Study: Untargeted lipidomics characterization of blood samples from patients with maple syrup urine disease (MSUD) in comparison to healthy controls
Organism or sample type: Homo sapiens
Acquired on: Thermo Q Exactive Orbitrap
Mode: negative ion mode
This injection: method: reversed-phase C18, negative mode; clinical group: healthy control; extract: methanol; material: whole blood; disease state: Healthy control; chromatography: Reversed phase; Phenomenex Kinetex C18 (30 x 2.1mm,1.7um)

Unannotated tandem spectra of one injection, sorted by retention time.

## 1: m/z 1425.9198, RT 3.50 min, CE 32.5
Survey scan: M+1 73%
100.0390 177
101.0229 360
113.0229 798
119.0335 150
143.0336 146
161.0444 493
179.0552 129
220.0819 250
221.0662 170
290.7886 66
296.7193 73
333.2833 69
466.1525 80
501.8652 73
656.3939 77
838.7188 147
1000.7795 92
1162.8246 347
1365.8939 999

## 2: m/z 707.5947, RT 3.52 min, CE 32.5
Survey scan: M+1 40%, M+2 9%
59.0122 159
61.9867 999
647.6134 90

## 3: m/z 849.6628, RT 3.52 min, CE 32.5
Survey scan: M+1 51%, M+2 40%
78.9574 999
168.0420 949
799.6698 792

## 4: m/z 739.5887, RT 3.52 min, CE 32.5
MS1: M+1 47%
59.0122 999

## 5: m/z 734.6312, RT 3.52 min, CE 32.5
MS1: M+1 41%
61.9867 55
89.0229 999

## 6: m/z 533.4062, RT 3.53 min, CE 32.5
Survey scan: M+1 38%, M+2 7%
59.0123 999
219.0873 129
387.2748 106
457.3524 115
473.3849 522

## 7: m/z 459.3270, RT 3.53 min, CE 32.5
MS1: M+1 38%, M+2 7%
51.0373 40
65.9131 21
102.0053 20
102.0239 22
104.0372 21
150.0188 23
201.8683 23
227.0655 25
296.7389 23
309.8239 24
436.8615 26
459.3269 999

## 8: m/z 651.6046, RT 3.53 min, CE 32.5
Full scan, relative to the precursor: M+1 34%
59.0122 999
325.3224 163
591.5835 168

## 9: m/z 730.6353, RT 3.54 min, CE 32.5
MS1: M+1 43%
59.0123 999
72.9771 123
78.9574 321
83.0235 222
235.2063 181
261.2224 153
281.2476 150
319.9789 121
330.9284 116
414.3743 298
416.3909 619
432.4880 131
670.6162 795

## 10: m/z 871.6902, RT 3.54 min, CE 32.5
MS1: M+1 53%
71.0122 48
78.9574 999
89.0230 92
101.0228 52
119.0336 41
168.0420 867
797.6547 817

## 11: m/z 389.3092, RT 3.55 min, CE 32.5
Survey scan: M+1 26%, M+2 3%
59.0123 999

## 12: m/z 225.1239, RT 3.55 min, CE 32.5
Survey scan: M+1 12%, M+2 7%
182.1174 279
225.1242 999

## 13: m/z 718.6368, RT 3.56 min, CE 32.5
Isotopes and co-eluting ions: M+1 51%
56.9940 134
59.0123 999
63.0103 158
369.7489 197
404.3907 251
658.6160 676

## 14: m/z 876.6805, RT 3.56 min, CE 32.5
61.9868 597
78.9574 999
80.9616 44
122.9841 46
168.0421 745
169.0456 101
170.0465 45
255.2327 139
799.6660 43
801.6823 94
802.6856 679

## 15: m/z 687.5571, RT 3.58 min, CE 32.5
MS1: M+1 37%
59.0123 999
61.9868 300
63.9908 56
117.0706 42
161.1854 49
186.0841 45
632.7531 51

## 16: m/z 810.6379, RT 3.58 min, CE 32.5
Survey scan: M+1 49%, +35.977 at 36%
78.9574 115
152.9944 78
279.2329 51
281.2488 999
283.2641 94

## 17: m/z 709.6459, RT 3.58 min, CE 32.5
59.0123 198
61.9868 999
390.3745 43
391.3775 56
649.6321 120

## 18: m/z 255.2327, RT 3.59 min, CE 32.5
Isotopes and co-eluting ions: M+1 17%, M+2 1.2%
91.5658 21
255.2328 999

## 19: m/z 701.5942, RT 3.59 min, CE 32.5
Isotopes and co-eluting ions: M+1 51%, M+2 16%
59.0123 999
387.2749 224
586.3534 44
625.5416 98
641.5736 482

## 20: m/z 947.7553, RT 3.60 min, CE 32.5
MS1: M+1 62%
71.0195 290
97.0781 311
124.9998 360
272.7954 389
311.1689 999
312.1746 377
325.1854 408
448.8850 563

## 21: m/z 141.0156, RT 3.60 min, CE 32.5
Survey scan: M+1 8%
59.0123 999

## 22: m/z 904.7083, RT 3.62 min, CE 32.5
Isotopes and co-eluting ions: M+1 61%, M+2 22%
78.9575 693
89.0227 51
168.0424 352
169.0467 85
240.1830 44
255.2326 999
283.9036 43
367.3582 227
392.3890 49
397.6805 43
414.0812 44
648.6256 89
827.7025 75
829.7141 57
830.7119 441

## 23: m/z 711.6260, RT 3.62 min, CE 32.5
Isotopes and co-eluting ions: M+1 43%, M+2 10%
59.0123 46
61.9868 999

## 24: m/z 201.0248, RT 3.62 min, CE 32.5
59.0123 999
87.0073 65
157.0350 82
201.0248 208

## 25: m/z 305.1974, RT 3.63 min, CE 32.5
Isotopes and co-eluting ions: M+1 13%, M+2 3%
59.0122 222
141.0157 245
161.0991 52
163.0786 70
219.0872 867
289.1660 622
305.1975 999

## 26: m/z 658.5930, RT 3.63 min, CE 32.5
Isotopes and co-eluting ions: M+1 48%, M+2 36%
59.0766 653
99.0283 859
203.8175 908
218.0432 864
275.1243 884
379.2222 874
559.2860 887
622.2148 999

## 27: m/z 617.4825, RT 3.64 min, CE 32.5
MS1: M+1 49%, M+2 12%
285.0776 183
363.1851 999
420.8934 163
531.3732 938
601.4542 923

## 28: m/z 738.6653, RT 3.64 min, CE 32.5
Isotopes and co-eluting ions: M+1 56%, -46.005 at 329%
59.0122 49
61.9868 366
89.0229 999

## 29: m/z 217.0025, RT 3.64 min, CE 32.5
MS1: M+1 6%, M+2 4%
59.0122 999
174.9915 456
217.0023 277

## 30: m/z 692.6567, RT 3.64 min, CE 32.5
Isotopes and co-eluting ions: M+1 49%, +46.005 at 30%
59.0123 999
